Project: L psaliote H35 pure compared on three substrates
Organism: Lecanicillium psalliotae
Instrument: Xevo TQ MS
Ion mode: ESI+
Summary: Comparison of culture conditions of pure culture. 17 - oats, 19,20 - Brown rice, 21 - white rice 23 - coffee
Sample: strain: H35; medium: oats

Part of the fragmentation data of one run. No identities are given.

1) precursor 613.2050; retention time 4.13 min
MZ;relative abundance
86.0949;574
136.0733;172
154.0841;204
199.1809;559
200.1908;171
227.1752;999
285.0787;256
340.2510;182
381.0957;192
394.2665;267
396.1185;209
422.0858;348
448.0501;206
475.1024;175
514.1730;176
524.1752;199
553.1767;238
578.1732;184
595.2214;499
595.3390;256
596.2181;214
596.3485;183

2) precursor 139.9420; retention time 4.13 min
MZ;relative abundance
88.9660;151
96.9659;159
98.9567;255
98.9652;430
98.9843;117
99.0094;179
99.9655;99
100.9550;274
102.0101;481
102.0209;158
111.0430;109
113.0393;112
114.0349;339
114.0530;224
115.0568;999
116.0534;187
116.0623;93
117.0607;222
123.0347;222
127.0580;224
128.0617;571
134.0615;130

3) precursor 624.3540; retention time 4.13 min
MZ;relative abundance
199.1098;228
285.1865;221
305.1542;211
321.1225;200
333.1436;207
337.0791;266
339.1510;259
343.2427;316
377.0654;210
439.1192;206
450.3049;897
473.3160;344
515.1392;223
541.0366;202
591.1830;257
596.1891;218
605.3243;257
606.3619;205
607.3293;217
609.1918;243
609.3044;322
624.3478;999

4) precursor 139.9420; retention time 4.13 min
MZ;relative abundance
57.9393;67
77.0366;105
89.0366;191
90.0421;744
96.0583;58
98.9585;436
98.9695;91
99.0101;84
100.9602;200
102.0166;79
102.0281;290
115.0406;378
115.0567;999
116.0519;491
116.9743;80
128.0621;648
131.9639;211

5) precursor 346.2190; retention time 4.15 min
MZ;relative abundance
159.0922;45
161.1073;58
174.1158;448
175.1190;57
229.1708;54
231.1861;144
244.1940;557
245.2017;999
246.2046;193
274.1683;385
275.1714;82
327.2433;45
330.2305;127

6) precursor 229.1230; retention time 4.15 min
MZ;relative abundance
160.0986;338
172.0993;999
173.1045;476

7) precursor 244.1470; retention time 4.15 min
MZ;relative abundance
159.0910;82
174.1150;321
187.1237;67
229.1696;999
230.1729;205

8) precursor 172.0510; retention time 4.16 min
MZ;relative abundance
103.0525;65
119.0844;55
129.0688;60
130.0762;44
144.0781;85
147.0787;67
157.0785;220
159.0917;999
160.0959;157
170.0820;42

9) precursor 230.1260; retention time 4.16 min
MZ;relative abundance
155.0594;319
160.1005;864
161.1048;244
172.1005;999
173.1072;586
183.0555;485
211.0511;781

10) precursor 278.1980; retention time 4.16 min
MZ;relative abundance
113.0991;72
135.1204;44
195.1180;45
201.0465;999
202.0503;136
209.1327;58
223.1493;77
237.1620;51
240.1579;133
260.2382;65
278.1974;136

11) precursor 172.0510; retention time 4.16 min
MZ;relative abundance
104.0566;43
129.0704;48
130.0635;63
130.9653;54
132.0626;60
132.0788;62
143.0853;206
144.0821;51
145.0541;40
146.0614;43
147.0811;115
153.0759;42
153.9970;43
157.0755;255
157.0956;119
158.0924;44
159.0912;999
160.0956;96

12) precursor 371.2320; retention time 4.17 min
MZ;relative abundance
174.1150;111
229.1732;43
231.1864;49
244.1933;965
245.1987;484
246.2028;88
293.2465;65
300.1831;999
301.1854;201
330.1306;135
356.2824;53

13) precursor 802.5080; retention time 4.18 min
MZ;relative abundance
86.0955;185
141.1040;137
169.1330;567
170.1337;106
194.1161;366
197.1283;847
272.1808;131
300.1683;301
301.1735;107
307.2014;362
308.2025;109
310.2128;369
397.2289;107
423.2954;138
496.2883;222
503.3227;999
504.3246;194
609.3770;124
689.3932;197
761.4095;389
762.4096;110
802.5193;100

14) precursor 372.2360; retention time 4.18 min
MZ;relative abundance
174.1123;206
175.1145;46
229.1664;72
231.1883;44
244.1930;996
245.1999;450
246.2025;66
285.1608;42
291.1380;47
293.2440;80
300.1823;999
301.1841;317
310.2744;68
318.0594;52
330.1312;165
331.1356;75
355.0513;45
355.0708;56
356.2820;61
357.0568;41

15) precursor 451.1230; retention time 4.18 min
MZ;relative abundance
86.0974;40
123.1179;46
135.0301;90
152.0569;864
363.1341;82
373.1248;53
376.0869;51
376.1089;49
391.1285;999
392.1236;85
392.1399;142
405.1412;84
415.1333;57
433.1392;860
433.2398;48
433.3083;65
434.1414;366
434.2622;53
435.1410;57
435.2454;58
435.2832;53

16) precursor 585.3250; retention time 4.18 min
MZ;relative abundance
86.0968;87
159.0940;100
180.0996;81
188.0695;255
216.1229;241
239.0916;85
287.1403;77
288.0527;183
306.1533;83
333.1404;100
349.1722;130
356.1129;86
390.1428;98
440.1322;74
454.2488;76
471.0624;86
520.2695;127
545.2278;83
552.1689;73
568.3339;115
569.2812;119
585.3250;999

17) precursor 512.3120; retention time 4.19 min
MZ;relative abundance
208.1339;129
226.1426;86
247.0968;60
248.0938;130
249.0771;127
275.1756;117
325.2108;121
326.2138;50
478.1494;202
479.1340;999
480.1373;337
481.1380;137
482.1436;49
494.2006;65
495.1822;168
495.2619;98
495.3467;183
496.1576;505
496.3477;66
497.1612;214
497.2828;57
498.2116;146

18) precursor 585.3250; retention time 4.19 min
MZ;relative abundance
159.0908;184
180.1014;277
188.0680;252
194.1163;106
216.1202;108
259.1105;116
306.1563;109
355.1303;195
361.1359;112
410.1584;198
511.1461;113
522.2772;194
524.1479;107
550.2789;167
556.2183;128
567.2443;185
567.3259;119
568.2683;142
569.2821;107
569.3095;239
570.3153;124
585.3215;999

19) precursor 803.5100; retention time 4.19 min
MZ;relative abundance
111.0479;115
194.1199;99
248.0892;109
300.1683;102
302.0618;143
332.1313;101
478.2012;111
481.1024;163
503.3331;184
581.1215;117
616.1556;135
616.1946;160
674.1924;136
722.9354;142
738.2792;138
761.4106;999
762.4139;377
763.4097;441
767.3804;125
771.3746;155
786.4546;112
787.2914;156

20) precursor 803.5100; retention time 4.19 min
MZ;relative abundance
135.0422;106
166.0493;114
169.1336;200
197.1317;152
251.1824;103
331.1009;104
365.1013;111
431.2428;151
460.2851;94
475.2552;134
503.3280;128
532.2161;105
579.3033;207
582.3989;104
642.2891;100
691.2128;116
761.3648;103
761.4075;999
762.4114;437
771.2901;97
786.5013;122
803.5088;162

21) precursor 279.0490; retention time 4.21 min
MZ;relative abundance
135.1173;106
201.0461;999
202.0491;148
262.2516;104

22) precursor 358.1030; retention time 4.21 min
MZ;relative abundance
231.1881;400
238.0916;143
239.0645;120
266.0817;495
271.2173;385
272.2204;135
278.2498;347
284.0902;799
287.1723;237
294.2805;244
296.2592;712
297.2624;155
312.2885;302
314.2710;444
318.0585;474
319.0625;123
324.2457;124
330.0977;333
340.1209;118
340.2809;127
342.2650;999
343.2749;251

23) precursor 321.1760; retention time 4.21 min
MZ;relative abundance
167.0356;75
180.1382;174
233.1273;87
250.1070;253
255.1029;116
264.0659;418
265.0723;162
275.2133;999
276.2173;163
278.2509;115
279.0946;78
280.2625;89
288.0490;82
292.0590;118
296.0925;129
303.2081;748
304.2093;166
306.2432;122
321.1717;323

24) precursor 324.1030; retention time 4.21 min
MZ;relative abundance
264.0655;45
280.2640;999
281.2660;182

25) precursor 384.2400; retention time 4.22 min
MZ;relative abundance
278.2478;517
279.2513;108
280.2592;108
288.1405;276
291.0493;302
296.2560;222
320.2586;751
321.2641;238
324.2561;103
327.1184;109
338.2706;152
344.1471;999
345.0175;148
345.0661;112
345.1482;263
346.1280;441
360.1434;789
366.2635;166
368.1118;119
369.2057;107
370.1275;190
384.2343;254

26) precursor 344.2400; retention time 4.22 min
MZ;relative abundance
174.1154;54
241.2159;101
245.2003;66
274.1669;43
280.2643;999
281.2667;187
282.2792;139
298.2750;722
299.2761;172
326.2697;620
327.2715;129
344.2410;73

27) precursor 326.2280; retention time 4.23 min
MZ;relative abundance
280.2638;999
281.2679;246
285.1028;185
285.1690;76
286.1055;57
296.0551;42
297.1223;47
298.1257;45

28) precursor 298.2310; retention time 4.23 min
MZ;relative abundance
272.0441;73
280.2638;999
281.2689;291
283.1649;48

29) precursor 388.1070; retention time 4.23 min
MZ;relative abundance
233.1273;264
262.2525;256
274.2012;289
275.2092;396
292.2685;336
306.0719;379
314.1292;304
318.1979;327
319.2042;476
343.1490;269
344.1291;425
346.0704;574
346.1504;316
347.1276;374
349.1487;794
357.2550;721
359.2307;373
360.1432;999
369.1892;253
370.1337;356
370.2073;378
371.2763;262

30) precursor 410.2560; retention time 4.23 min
MZ;relative abundance
157.0999;41
194.1915;44
253.1958;289
254.1974;55
271.2061;259
272.2083;53
279.2292;45
364.2849;999
365.2872;240
366.2949;41
392.2778;54
393.2829;75
396.1805;214
